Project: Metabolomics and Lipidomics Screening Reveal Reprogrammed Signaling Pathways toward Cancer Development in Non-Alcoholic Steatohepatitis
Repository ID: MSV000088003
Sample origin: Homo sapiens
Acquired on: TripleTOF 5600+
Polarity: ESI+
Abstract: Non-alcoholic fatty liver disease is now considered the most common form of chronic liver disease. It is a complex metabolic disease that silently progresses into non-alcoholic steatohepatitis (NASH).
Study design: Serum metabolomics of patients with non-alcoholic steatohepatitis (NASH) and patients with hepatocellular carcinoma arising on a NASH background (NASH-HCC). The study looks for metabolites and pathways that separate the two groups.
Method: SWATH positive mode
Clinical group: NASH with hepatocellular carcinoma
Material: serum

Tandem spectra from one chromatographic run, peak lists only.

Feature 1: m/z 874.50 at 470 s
733.331 56
733.846 34
744.323 47
744.821 37
752.313 37
752.811 34
763.295 15
834.242 18
834.732 23
835.219 17
838.506 38
850.485 24
851.365 20
852.509 27
854.508 47
855.425 17
858.445 27
860.306 20
860.486 98
861.381 16
861.491 64
862.498 41
863.363 23
864.464 100
865.395 19
865.479 52
866.482 35
867.378 16
868.264 19
868.497 25
868.848 23
869.306 17
871.486 18

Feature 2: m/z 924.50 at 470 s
632.303 7
675.820 9
676.326 6
733.338 20
733.839 12
734.344 6
744.322 8
744.814 5
752.311 8
752.818 5
753.330 4
755.311 5
888.461 5
903.419 4
904.513 5
905.490 100
906.493 57
907.482 33
908.244 4
908.497 14
908.582 11
909.465 7
909.506 4
914.499 5
916.481 4
917.518 4
918.456 4
919.406 4
919.537 12
920.550 10
921.510 9
922.449 6
922.526 5

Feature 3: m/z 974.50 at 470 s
645.338 7
708.251 6
733.333 83
733.840 79
734.337 34
734.843 11
744.326 30
744.833 26
745.337 10
745.840 6
752.315 26
752.821 16
753.318 7
763.298 7
949.582 13
950.596 14
951.415 100
951.592 6
952.416 54
953.415 16
953.512 7
953.861 7
954.186 10
954.525 7
954.872 6
959.568 22
960.531 10
961.528 14
963.512 7
965.583 12
966.546 15
967.536 10
967.867 14
968.520 8
971.563 46
972.567 30

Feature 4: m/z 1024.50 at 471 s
752.315 3
753.316 2
763.313 2
771.292 2
1003.548 8
1004.539 5
1005.551 7
1006.552 3
1007.550 2
1019.550 4
1020.521 100
1021.521 53
1022.528 20

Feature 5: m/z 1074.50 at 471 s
733.345 11
733.826 10
752.306 10
804.277 11
812.246 13
813.256 9
1051.590 10
1052.589 11
1054.603 13
1055.572 11
1056.604 23
1057.606 19
1058.466 100
1058.615 21
1059.486 57
1060.461 14
1060.648 74
1061.477 12
1061.641 44
1062.438 14
1062.665 23
1064.035 11
1064.491 15
1065.465 15
1070.604 19
1071.618 29
1072.586 12
1072.654 12

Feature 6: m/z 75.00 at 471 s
51.022 2
53.001 10
53.037 4
55.054 6
56.047 10
59.050 100
60.047 14
60.077 2
61.032 11
61.042 7
63.020 3
69.044 12
70.066 4
72.081 6

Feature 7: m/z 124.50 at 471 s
51.022 9
55.054 19
57.031 12
57.068 10
58.063 75
59.048 61
59.072 16
60.043 11
61.026 23
65.038 52
67.052 11
69.069 14
70.065 30
72.080 9
73.064 28
77.038 42
78.034 9
79.055 10
80.049 11
83.047 9
91.053 41
93.061 9
95.081 10
97.060 10
101.037 18
107.067 12
108.082 12
109.009 17
109.071 11
114.066 12
115.073 10
117.056 22
118.084 100
119.089 25
121.027 21
122.098 13

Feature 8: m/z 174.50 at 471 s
55.053 19
59.048 22
65.038 16
69.068 17
70.064 18
73.064 30
77.037 30
84.959 17
85.026 17
91.052 35
93.068 23
103.034 17
105.068 16
107.049 19
115.050 24
118.062 25
120.080 18
121.030 19
128.049 98
130.076 24
133.063 19
135.045 39
135.103 30
141.069 19
145.070 23
146.058 100
149.021 61
156.083 21
157.096 39
158.089 18
161.107 19
162.054 16
162.112 81
163.039 35
163.112 24
170.093 22

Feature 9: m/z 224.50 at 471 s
59.049 14
67.053 13
69.069 17
77.037 15
91.055 14
93.068 23
95.083 12
100.074 15
121.097 13
129.072 18
133.100 13
135.078 12
140.998 15
141.085 13
145.100 14
146.057 21
146.105 12
149.021 94
152.072 12
159.064 20
165.057 23
169.082 12
173.079 16
177.056 16
177.132 16
181.077 13
203.144 16
205.158 100
206.163 14
207.103 13
209.152 22
216.159 19
217.109 17
217.179 12
219.174 25
220.181 25

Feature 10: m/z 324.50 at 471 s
89.060 31
111.115 25
112.896 19
130.062 52
131.073 27
133.087 34
147.078 19
153.063 20
171.107 20
177.107 23
189.127 19
197.927 31
199.166 30
205.131 23
217.106 21
235.136 23
241.103 23
251.109 22
269.127 19
283.170 24
287.100 30
287.219 21
289.122 19
291.155 20
301.135 100
302.128 39
303.140 31
304.199 23
305.129 35
307.242 24
311.209 45
315.136 22
315.236 19
317.110 42
319.118 29
321.141 33

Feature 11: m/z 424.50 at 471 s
86.060 13
87.043 10
89.060 37
103.039 6
131.075 7
133.087 40
149.023 6
155.074 8
169.072 5
177.112 18
178.119 5
185.116 16
195.122 5
221.084 8
221.139 9
225.140 5
239.149 5
265.160 7
295.104 6
395.227 7
400.230 6
401.263 7
402.250 6
403.244 9
404.750 5
405.146 5
409.189 7
410.128 7
411.164 7
412.242 5
413.267 6
415.256 100
416.257 26
419.260 6
419.760 7
421.170 7

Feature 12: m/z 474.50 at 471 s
87.044 4
89.060 25
131.071 4
133.087 60
134.090 6
147.067 3
175.097 5
177.114 33
178.116 4
221.140 11
239.154 3
265.166 8
309.193 6
327.200 4
341.022 5
353.221 5
371.228 7
415.256 10
429.091 4
441.273 3
445.123 6
445.254 11
446.127 4
453.213 24
454.215 6
455.250 12
456.256 3
459.282 100
460.287 51
461.289 14
462.288 4
467.200 6
472.279 4

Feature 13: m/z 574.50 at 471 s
133.085 16
177.111 8
543.298 45
544.307 24
550.312 11
551.211 21
552.220 10
552.323 9
553.221 13
556.337 10
557.254 20
558.249 17
559.260 9
559.782 28
560.325 100
560.788 9
561.318 39
562.315 23
564.341 21
564.846 9
565.284 40
566.286 14
567.251 9
568.286 11
569.216 10
569.282 9
570.266 9
570.364 17
571.263 18
571.347 14
572.350 10

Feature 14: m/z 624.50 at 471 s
120.081 13
175.119 11
284.090 14
302.100 13
388.227 7
403.161 16
421.171 7
431.158 14
445.254 43
446.257 11
516.242 7
534.250 7
544.242 14
562.250 14
574.298 52
575.298 18
601.273 8
603.795 92
604.296 100
604.799 56
605.305 23
605.798 7
606.314 9
610.183 10
610.343 13
611.190 8
614.786 63
615.285 53
615.789 20
616.285 14
620.348 8
622.775 36

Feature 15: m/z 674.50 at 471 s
274.106 15
428.145 13
445.257 46
446.153 18
574.299 46
575.298 15
641.892 14
645.336 100
646.338 40
649.374 18
650.378 15
651.286 39
651.791 21
652.820 64
653.320 46
653.818 22
654.321 18
655.272 18
657.287 13
659.285 13
663.356 15
666.395 28
667.404 17
668.380 20
671.309 25

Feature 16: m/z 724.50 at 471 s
175.119 12
187.072 17
242.078 20
260.089 10
359.122 10
361.138 10
371.121 10
389.132 30
445.252 63
446.153 14
446.257 17
543.168 16
561.181 26
562.182 10
574.295 68
575.296 24
632.304 20
632.805 16
645.331 100
646.337 55
647.338 15
686.815 11
687.316 10
690.240 18
691.238 9
708.250 32
709.254 12

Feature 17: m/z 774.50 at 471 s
445.254 3
574.296 2
645.334 4
752.315 72
752.817 100
753.318 75
753.820 46
754.322 7
754.815 3
755.321 14
755.821 8
756.322 6
758.421 3
760.291 2
763.307 24
763.808 19
764.311 13
764.809 4
765.327 5
766.316 5
766.809 2
768.857 19
769.357 23
769.861 10
770.361 3
771.294 12
771.798 9
772.296 6
772.800 2

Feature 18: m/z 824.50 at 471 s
733.338 22
733.834 21
796.493 17
801.263 41
801.763 27
802.257 23
803.301 76
804.270 62
804.453 17
804.764 27
804.977 15
805.327 52
806.811 18
807.471 16
808.493 58
808.841 61
809.008 18
809.343 67
809.511 25
809.837 32
810.334 18
810.527 19
811.486 17
812.254 19
812.761 20
813.252 24
816.461 16
818.289 17
818.489 100
819.482 51
819.818 16
820.335 26
820.488 21
821.350 27
821.512 19
822.354 25

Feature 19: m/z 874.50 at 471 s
733.336 35
733.837 30
744.335 43
744.822 34
752.823 20
755.329 19
834.247 17
835.243 15
838.523 23
850.493 21
851.464 16
852.475 19
852.539 20
853.439 17
853.709 15
854.501 41
855.495 26
858.470 26
859.335 16
860.345 27
860.490 78
860.981 16
861.355 27
861.479 59
862.323 18
862.480 35
863.395 27
863.527 28
864.473 100
865.455 43
866.476 33
867.445 25
869.347 16
869.513 21
871.505 18
874.500 39

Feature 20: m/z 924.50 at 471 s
633.287 6
677.322 4
733.343 15
733.844 9
734.341 4
744.325 5
744.832 5
752.319 6
758.402 4
763.300 5
794.295 3
901.481 6
902.484 10
903.507 5
904.491 12
904.958 4
905.202 4
905.489 100
906.501 49
907.513 36
908.473 8
908.562 10
909.486 9
910.220 5
910.475 5
913.432 5
914.518 6
917.536 8
918.476 9
919.526 8
919.590 4
920.575 6
921.412 4
921.526 10
921.989 4
922.415 5

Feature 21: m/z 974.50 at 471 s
645.340 9
733.332 89
733.835 96
734.332 43
734.838 15
744.324 45
744.827 29
745.329 14
752.311 28
752.812 19
753.322 12
755.820 7
763.312 9
764.300 7
768.849 7
949.566 8
950.590 17
951.405 100
951.585 10
952.411 58
953.455 22
953.851 7
954.177 7
959.543 27
960.554 17
961.181 7
961.525 16
965.570 19
966.505 8
966.602 10
967.181 11
967.531 15
967.861 8
968.201 11
971.562 54
972.566 32

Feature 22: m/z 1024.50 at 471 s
752.310 2
771.297 2
1003.545 10
1004.558 4
1005.547 8
1006.555 3
1019.535 2
1020.515 100
1021.518 55
1022.524 18

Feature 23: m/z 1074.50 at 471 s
733.329 12
733.830 11
752.310 10
801.250 10
804.265 15
820.233 9
869.339 9
1051.603 14
1053.527 12
1054.593 22
1055.588 18
1056.589 40
1056.685 9
1057.586 26
1058.468 100
1059.473 60
1059.648 21
1060.022 10
1060.485 19
1060.640 60
1061.661 49
1062.655 24
1064.501 15
1068.419 10
1069.502 11
1070.542 13
1070.621 37
1071.636 24
1072.517 10
1072.609 34

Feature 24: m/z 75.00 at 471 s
50.015 3
51.019 7
53.003 13
53.038 6
55.053 21
57.031 4
58.027 7
59.049 100
60.049 12
60.080 2
60.992 5
61.025 15
61.038 15
67.054 16
68.048 4
69.042 23
70.065 2
72.079 3

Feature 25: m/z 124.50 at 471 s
51.022 12
55.054 15
56.049 5
58.065 53
59.048 32
59.070 12
61.026 5
65.038 30
67.053 6
70.064 20
72.080 14
73.065 28
77.038 26
79.052 16
81.068 6
83.047 6
84.044 5
90.053 8
91.053 40
92.053 9
93.068 10
94.059 10
97.064 8
101.039 7
103.052 6
106.062 13
108.079 13
109.006 7
114.065 12
114.089 11
116.067 7
117.057 12
118.084 100
119.086 7
121.030 18
122.094 15

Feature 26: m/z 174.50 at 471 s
55.054 11
59.050 13
67.054 17
70.066 13
73.066 22
77.038 15
81.069 14
84.959 20
91.053 34
93.067 15
107.084 13
111.118 15
115.056 15
117.061 13
119.087 11
120.080 13
128.050 69
129.056 14
130.084 15
131.088 13
135.045 16
137.093 18
143.115 13
146.061 100
147.066 13
149.023 71
151.110 20
157.093 27
158.094 13
161.099 13
162.113 60
163.040 24
163.120 20
166.062 11
170.099 13
171.149 14

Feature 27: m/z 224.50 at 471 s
69.070 12
77.038 15
91.055 15
93.070 15
97.069 13
111.120 15
119.084 15
120.081 11
121.029 15
129.070 14
130.073 10
145.102 18
146.062 17
147.057 14
149.024 69
152.071 15
155.086 12
159.066 33
160.110 11
165.058 16
169.087 10
173.094 15
177.055 19
177.128 19
188.072 11
195.125 11
203.052 16
203.146 12
205.159 100
207.177 10
209.095 14
209.152 11
216.167 16
217.109 12
219.175 25
220.181 30

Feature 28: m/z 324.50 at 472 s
89.058 29
129.057 31
130.063 43
133.084 41
147.073 21
150.089 21
153.066 28
159.116 32
165.086 26
175.104 20
177.111 40
197.928 26
235.134 29
247.114 24
251.151 22
256.161 26
263.135 27
275.142 32
289.116 24
297.171 22
301.134 100
303.070 38
303.137 53
304.201 45
305.124 25
305.215 33
307.164 33
311.208 23
313.134 25
315.100 25
315.160 36
317.115 63
318.114 22
319.139 35
321.203 33
321.897 21

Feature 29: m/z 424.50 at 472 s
86.061 6
87.043 7
89.060 24
131.071 7
133.086 35
147.066 5
149.025 7
177.112 17
185.117 5
195.120 5
221.140 9
239.146 5
261.159 4
268.171 5
281.053 4
295.102 4
399.218 5
401.247 5
404.186 9
405.142 6
405.247 6
405.761 7
407.144 5
407.181 4
409.180 12
412.221 5
413.263 8
415.253 100
416.254 36
417.252 7
417.758 6
418.207 6
418.749 6
419.261 6
419.756 10
420.273 7

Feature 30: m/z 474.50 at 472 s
87.045 5
89.060 24
131.071 5
133.087 55
134.090 6
147.066 3
175.099 4
177.113 34
178.117 3
221.140 12
239.151 3
265.167 9
283.176 3
309.192 6
327.204 3
341.017 6
353.218 5
371.233 7
415.256 11
429.092 3
441.271 3
445.122 4
445.257 11
453.213 20
454.213 4
454.287 3
455.249 12
456.244 3
459.282 100
460.287 47
461.289 14
462.291 4
467.193 5
472.275 5
